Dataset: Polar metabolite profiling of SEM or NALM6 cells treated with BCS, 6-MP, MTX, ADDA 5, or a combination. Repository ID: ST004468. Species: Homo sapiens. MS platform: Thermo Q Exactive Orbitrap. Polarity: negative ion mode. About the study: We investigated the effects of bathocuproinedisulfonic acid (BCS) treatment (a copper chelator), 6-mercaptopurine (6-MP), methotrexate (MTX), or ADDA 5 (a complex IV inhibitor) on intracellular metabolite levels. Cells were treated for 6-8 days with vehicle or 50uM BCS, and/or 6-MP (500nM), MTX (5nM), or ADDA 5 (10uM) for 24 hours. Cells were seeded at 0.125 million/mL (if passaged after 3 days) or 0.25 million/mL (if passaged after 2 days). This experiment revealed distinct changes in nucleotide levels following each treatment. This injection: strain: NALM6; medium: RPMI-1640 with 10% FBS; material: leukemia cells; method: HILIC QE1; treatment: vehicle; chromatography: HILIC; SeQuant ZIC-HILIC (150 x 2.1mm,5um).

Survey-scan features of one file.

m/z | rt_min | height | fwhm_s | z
111.009 | 12.37 | 1.2e6 | 10 | -
364.991 | 12.37 | 1.2e6 | 3 | 1
138.986 | 12.37 | 9.6e5 | 7 | -
115.004 | 12.37 | 8.9e5 | 10 | -
99.009 | 12.37 | 8.8e5 | 10 | -
118.999 | 12.37 | 8.4e5 | 5 | -
87.009 | 12.37 | 8.2e5 | 8 | -
89.025 | 12.37 | 8.1e5 | 8 | -
88.004 | 12.37 | 7.6e5 | 8 | -
110.991 | 12.37 | 7.5e5 | 10 | -
80.965 | 12.37 | 7.5e5 | 8 | -
350.976 | 12.37 | 7.1e5 | 3 | 1
209.031 | 12.37 | 6.4e5 | 7 | -
245.972 | 12.37 | 5.9e5 | 3 | -
228.997 | 12.37 | 5.7e5 | 6 | -
407.029 | 12.37 | 5.7e5 | 5 | -
166.015 | 12.37 | 5.4e5 | 10 | -
129.031 | 12.37 | 5.2e5 | 8 | -
152.989 | 12.37 | 5.2e5 | 7 | -
72.993 | 12.37 | 5.2e5 | 5 | -
179.056 | 12.37 | 5.0e5 | 7 | -
335.007 | 12.37 | 4.9e5 | 4 | -
393.013 | 12.37 | 4.9e5 | 7 | -
425.040 | 12.37 | 4.8e5 | 5 | -
315.995 | 12.48 | 9.0e5 | 6 | 1
337.042 | 12.48 | 6.8e5 | 6 | 1
257.982 | 12.48 | 5.9e5 | 6 | 1
361.042 | 12.51 | 3.1e6 | 6 | 1
306.986 | 12.51 | 1.8e6 | 6 | 1
335.017 | 12.51 | 1.4e6 | 6 | 1
312.037 | 12.51 | 6.9e5 | 6 | 1
521.985 | 12.51 | 6.5e5 | 6 | 1
366.971 | 12.51 | 4.8e5 | 6 | -
128.035 | 12.62 | 4.1e6 | 10 | 1
105.019 | 12.62 | 1.5e6 | 7 | -
172.958 | 12.62 | 7.6e5 | 7 | -
257.982 | 12.64 | 5.6e5 | 5 | 1
189.004 | 12.65 | 7.2e6 | 7 | -
213.982 | 12.65 | 6.1e6 | 7 | -
347.026 | 12.65 | 3.6e6 | 4 | 1
175.025 | 12.65 | 3.2e6 | 7 | -
306.986 | 12.65 | 2.7e6 | 4 | 1
335.017 | 12.65 | 1.9e6 | 5 | 1
138.020 | 12.65 | 1.6e6 | 7 | -
169.992 | 12.65 | 1.6e6 | 7 | 1
182.010 | 12.65 | 1.5e6 | 20 | -
123.999 | 12.65 | 1.3e6 | 7 | -
437.030 | 12.65 | 7.2e5 | 4 | 1
229.977 | 12.65 | 6.5e5 | 5 | -
229.959 | 12.65 | 5.6e5 | 5 | 1
366.971 | 12.65 | 4.5e5 | 5 | 1
99.009 | 12.70 | 8.4e5 | 8 | -
80.965 | 12.70 | 7.6e5 | 7 | -
75.009 | 12.70 | 7.2e5 | 7 | 1
89.025 | 12.70 | 6.8e5 | 12 | -
87.009 | 12.70 | 6.1e5 | 10 | -
105.019 | 12.76 | 1.6e6 | 10 | -
94.981 | 12.78 | 6.3e6 | 12 | -
147.030 | 12.78 | 2.7e6 | 13 | 1
135.030 | 12.78 | 2.5e6 | 16 | 1
129.020 | 12.78 | 2.4e6 | 16 | 1
88.988 | 12.78 | 2.1e6 | 12 | 1
187.966 | 12.78 | 1.6e6 | 13 | 1
101.025 | 12.78 | 1.5e6 | 12 | 1
111.009 | 12.78 | 1.3e6 | 12 | 1
191.020 | 12.78 | 1.1e6 | 16 | -
115.004 | 12.78 | 8.5e5 | 18 | -
88.004 | 12.78 | 7.7e5 | 10 | -
87.009 | 12.78 | 6.7e5 | 8 | -
117.020 | 12.78 | 6.7e5 | 12 | -
129.031 | 12.78 | 6.1e5 | 10 | -
96.970 | 12.78 | 5.5e5 | 10 | -
128.036 | 12.81 | 3.5e6 | 13 | -
127.004 | 12.81 | 2.5e6 | 8 | -
145.014 | 12.81 | 1.6e6 | 20 | -
155.018 | 12.81 | 9.5e5 | 10 | -
136.041 | 12.81 | 7.5e5 | 18 | 1
110.025 | 12.81 | 7.1e5 | 21 | -
122.025 | 12.81 | 4.6e5 | 20 | 1
306.986 | 12.84 | 1.4e6 | 5 | 1
335.017 | 12.84 | 1.2e6 | 7 | 1
337.042 | 12.84 | 5.3e5 | 5 | -
306.986 | 12.89 | 2.5e6 | 3 | 1
335.017 | 12.89 | 1.5e6 | 3 | 1
123.999 | 12.89 | 1.0e6 | 12 | -
361.042 | 12.89 | 1.0e6 | 3 | 1
347.026 | 12.89 | 1.0e6 | 3 | 1
337.042 | 12.89 | 8.6e5 | 3 | 1
229.977 | 12.89 | 6.5e5 | 3 | -
366.971 | 12.89 | 5.3e5 | 3 | -
257.982 | 12.89 | 5.1e5 | 3 | 1
364.991 | 12.89 | 5.0e5 | 3 | 1
255.233 | 12.89 | 4.5e5 | 3 | 1
213.982 | 13.03 | 5.2e6 | 5 | 1
128.035 | 13.03 | 4.1e6 | 7 | 1
135.030 | 13.03 | 3.2e6 | 5 | -
127.004 | 13.03 | 2.1e6 | 7 | -
145.014 | 13.03 | 2.1e6 | 5 | -
169.992 | 13.03 | 1.6e6 | 7 | -
182.010 | 13.03 | 1.5e6 | 7 | 1
138.020 | 13.03 | 1.5e6 | 7 | -
106.996 | 13.03 | 1.3e6 | 7 | -
123.999 | 13.03 | 7.9e5 | 7 | -
136.041 | 13.03 | 7.0e5 | 7 | -
185.987 | 13.03 | 5.5e5 | 5 | -
165.041 | 13.03 | 4.8e5 | 7 | -
175.025 | 13.06 | 4.3e6 | 5 | -
147.030 | 13.06 | 2.6e6 | 5 | -
129.020 | 13.06 | 2.5e6 | 5 | -
105.019 | 13.06 | 1.8e6 | 5 | -
306.986 | 13.06 | 1.5e6 | 5 | 1
335.017 | 13.06 | 1.4e6 | 5 | 1
111.009 | 13.06 | 1.1e6 | 5 | -
115.004 | 13.06 | 1.1e6 | 5 | -
229.977 | 13.06 | 8.5e5 | 5 | 1
110.025 | 13.06 | 7.6e5 | 5 | -
122.025 | 13.06 | 5.6e5 | 5 | -
166.015 | 13.06 | 5.5e5 | 5 | -
257.982 | 13.06 | 4.7e5 | 6 | 1
109.041 | 13.06 | 4.5e5 | 5 | -
289.021 | 13.19 | 3.5e6 | 3 | -
240.052 | 13.19 | 2.0e6 | 4 | 1
306.986 | 13.19 | 1.7e6 | 4 | 1
138.020 | 13.19 | 1.7e6 | 7 | -
169.992 | 13.19 | 1.6e6 | 7 | -
335.017 | 13.19 | 1.3e6 | 5 | -
229.977 | 13.19 | 7.3e5 | 4 | -
342.045 | 13.19 | 7.1e5 | 3 | 1
337.042 | 13.19 | 5.9e5 | 7 | 1
366.971 | 13.19 | 4.9e5 | 5 | -
335.063 | 13.19 | 4.8e5 | 7 | -
595.994 | 13.19 | 4.5e5 | 5 | 1
289.021 | 13.30 | 6.5e6 | 2 | 1
306.986 | 13.30 | 3.1e6 | 3 | 1
240.052 | 13.30 | 2.5e6 | 3 | 1
335.017 | 13.30 | 2.2e6 | 3 | 1
127.004 | 13.30 | 1.7e6 | 7 | -
110.025 | 13.30 | 1.4e6 | 7 | -
229.977 | 13.30 | 1.1e6 | 5 | -
342.045 | 13.30 | 9.3e5 | 3 | -
335.063 | 13.30 | 8.5e5 | 3 | 1
216.052 | 13.30 | 8.3e5 | 7 | -
366.971 | 13.30 | 6.9e5 | 4 | -
364.992 | 13.30 | 6.4e5 | 3 | 1
257.982 | 13.30 | 5.5e5 | 3 | 1
273.062 | 13.30 | 5.3e5 | 4 | 1
255.234 | 13.30 | 5.0e5 | 3 | 1
382.966 | 13.30 | 4.8e5 | 4 | 1
129.020 | 13.33 | 2.2e6 | 23 | -
101.025 | 13.33 | 8.8e5 | 13 | -
99.009 | 13.33 | 8.3e5 | 8 | -
115.004 | 13.33 | 8.3e5 | 18 | -
289.021 | 13.39 | 2.1e6 | 5 | 1
306.986 | 13.41 | 1.9e6 | 5 | 1
335.017 | 13.41 | 1.7e6 | 5 | 1
229.977 | 13.41 | 9.1e5 | 4 | 1
319.014 | 13.41 | 5.6e5 | 4 | 1
127.004 | 13.50 | 1.4e6 | 8 | -
289.021 | 13.50 | 1.1e6 | 5 | 1
229.977 | 13.50 | 1.0e6 | 6 | 1
172.958 | 13.50 | 9.4e5 | 13 | -
257.982 | 13.50 | 6.7e5 | 6 | -
175.025 | 13.52 | 4.8e6 | 8 | 1
213.982 | 13.52 | 4.6e6 | 8 | 1
306.986 | 13.52 | 2.9e6 | 6 | 1
335.017 | 13.52 | 2.3e6 | 6 | 1
169.992 | 13.52 | 2.2e6 | 13 | 1
138.020 | 13.52 | 2.1e6 | 13 | -
106.996 | 13.52 | 1.5e6 | 7 | 1
123.999 | 13.52 | 1.1e6 | 7 | -
319.014 | 13.52 | 1.0e6 | 6 | 1
347.026 | 13.52 | 9.3e5 | 5 | 1
185.987 | 13.52 | 9.2e5 | 7 | 1
170.010 | 13.52 | 6.9e5 | 7 | -
165.041 | 13.52 | 6.1e5 | 8 | -
364.992 | 13.52 | 6.1e5 | 6 | 1
255.234 | 13.52 | 5.6e5 | 6 | 1
124.017 | 13.52 | 5.0e5 | 7 | -
293.177 | 13.52 | 4.7e5 | 6 | -
116.929 | 13.52 | 4.7e5 | 7 | -
154.948 | 13.52 | 4.6e5 | 13 | -
99.009 | 13.61 | 8.1e5 | 7 | -
147.030 | 13.69 | 3.8e6 | 13 | 1
129.020 | 13.69 | 3.7e6 | 13 | 1
145.014 | 13.69 | 3.1e6 | 13 | 1
88.988 | 13.69 | 2.8e6 | 13 | -
306.986 | 13.69 | 2.7e6 | 8 | 1
335.017 | 13.69 | 2.1e6 | 8 | 1
347.026 | 13.69 | 1.9e6 | 5 | 1
127.004 | 13.69 | 1.8e6 | 13 | -
319.014 | 13.69 | 1.7e6 | 6 | 1
335.009 | 13.69 | 1.7e6 | 6 | 1
229.977 | 13.69 | 1.4e6 | 6 | 1
185.987 | 13.69 | 1.0e6 | 10 | -
251.016 | 13.69 | 6.9e5 | 7 | -
257.982 | 13.69 | 6.6e5 | 8 | 1
538.954 | 13.69 | 6.3e5 | 6 | 1
364.992 | 13.69 | 6.1e5 | 11 | 1
116.929 | 13.69 | 6.0e5 | 8 | -
173.009 | 13.69 | 5.4e5 | 13 | -
